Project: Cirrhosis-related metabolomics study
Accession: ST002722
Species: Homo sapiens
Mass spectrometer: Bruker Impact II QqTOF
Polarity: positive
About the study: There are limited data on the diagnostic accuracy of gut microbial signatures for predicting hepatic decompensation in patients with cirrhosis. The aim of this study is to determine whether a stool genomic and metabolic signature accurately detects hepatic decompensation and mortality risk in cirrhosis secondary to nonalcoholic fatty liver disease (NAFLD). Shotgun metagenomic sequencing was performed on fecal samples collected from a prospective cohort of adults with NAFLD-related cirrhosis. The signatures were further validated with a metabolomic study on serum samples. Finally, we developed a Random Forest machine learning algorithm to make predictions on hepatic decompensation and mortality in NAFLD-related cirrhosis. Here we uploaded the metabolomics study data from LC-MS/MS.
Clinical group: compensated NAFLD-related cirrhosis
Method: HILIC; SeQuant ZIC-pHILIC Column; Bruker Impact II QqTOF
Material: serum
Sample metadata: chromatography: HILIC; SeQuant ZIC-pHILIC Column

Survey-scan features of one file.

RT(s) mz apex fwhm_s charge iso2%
565 703.575 1.2e4 32 1 13
565 354.188 1.0e4 9 - -
565 312.166 9.4e3 20 - -
565 192.065 7.6e3 15 - -
565 760.583 6.7e3 35 1 14
565 782.568 3.8e3 38 1 -
565 94.065 3.0e3 12 - -
565 701.560 2.7e3 39 1 -
568 118.086 1.0e6 9 1 -
568 72.081 3.5e5 9 - -
568 298.150 1.7e4 9 - -
568 134.081 3.4e3 15 - -
571 182.081 8.9e5 12 1 -
571 205.097 8.3e5 12 1 -
571 188.070 4.8e5 12 1 -
571 165.054 1.7e5 12 - -
571 136.076 1.4e5 12 1 -
571 258.110 4.2e4 12 1 -
571 123.044 3.2e4 12 - -
571 104.071 2.5e4 9 - -
571 585.271 2.3e4 9 1 -
571 241.154 2.9e3 9 - -
574 162.112 1.0e6 12 - -
574 114.066 2.8e5 9 - -
574 246.206 2.0e5 9 - -
574 198.097 1.4e5 15 1 2
574 180.086 6.1e4 12 1 -
574 85.028 6.7e3 14 - -
574 97.029 3.2e3 12 - -
577 132.077 1.3e5 14 1 -
577 132.066 5.3e4 20 - -
580 104.107 1.4e6 11 1 -
585 383.116 9.0e3 13 1 -
585 227.089 3.2e3 13 - -
585 129.066 3.8e4 8 1 -
585 203.052 2.7e4 30 - -
588 166.053 2.1e4 9 1 -
588 187.096 4.0e3 16 - -
588 169.086 3.3e3 14 - -
591 90.055 2.5e5 11 1 -
591 163.060 2.6e4 15 1 -
591 145.050 1.4e4 12 1 -
591 270.118 1.2e4 11 - -
591 205.106 9.8e3 12 - -
591 127.039 5.0e3 17 - -
591 126.103 2.6e3 18 - -
594 116.071 3.8e3 18 - -
597 169.035 4.1e4 12 1 -
597 134.081 1.6e4 12 - -
600 120.066 1.7e5 12 1 -
600 102.055 2.5e4 12 - -
600 74.060 2.1e4 12 - -
602 142.047 1.4e4 14 - -
602 168.076 1.3e4 12 - -
605 213.073 8.5e3 11 - -
605 234.077 2.8e3 11 - -
611 147.076 6.7e4 8 1 -
611 130.050 4.4e4 8 - -
611 173.081 3.8e3 5 - -
611 155.070 3.7e3 8 - -
611 199.098 3.2e3 8 - -
611 129.055 3.0e3 8 - -
611 84.045 2.5e3 8 - -
617 118.061 2.9e4 14 1 -
617 606.063 8.8e3 21 - -
617 501.056 2.7e3 18 - -
619 76.039 6.7e4 12 - -
619 713.066 1.9e4 21 1 80
619 711.070 1.5e4 21 - -
619 212.095 1.3e4 23 - -
619 607.062 1.1e4 18 1 54
619 605.064 1.1e4 21 - -
619 658.065 8.5e3 21 1 109
619 717.061 8.4e3 21 - -
619 709.072 8.0e3 21 1 -
619 170.092 7.9e3 58 - -
619 185.081 6.4e3 15 - -
619 662.061 5.8e3 21 - -
619 604.067 4.6e3 18 - -
619 603.067 4.6e3 21 - -
619 656.069 4.6e3 18 - -
619 794.568 4.5e3 15 1 40
619 179.039 4.4e3 18 - -
619 203.091 4.2e3 15 - -
619 792.568 4.1e3 15 - -
619 499.057 4.0e3 21 - -
619 793.569 4.0e3 21 - -
619 791.572 3.9e3 15 - -
619 719.058 3.3e3 21 - -
619 664.055 3.1e3 18 - -
619 497.060 3.0e3 18 - -
619 177.043 2.9e3 18 - -
619 113.107 2.9e3 15 - -
619 446.055 2.8e3 15 - -
619 552.061 2.7e3 18 - -
619 554.059 2.5e3 18 1 41
619 740.568 2.4e3 15 - -
623 141.054 4.5e3 12 - -
623 137.071 4.1e3 15 - -
623 115.087 3.8e3 19 - -
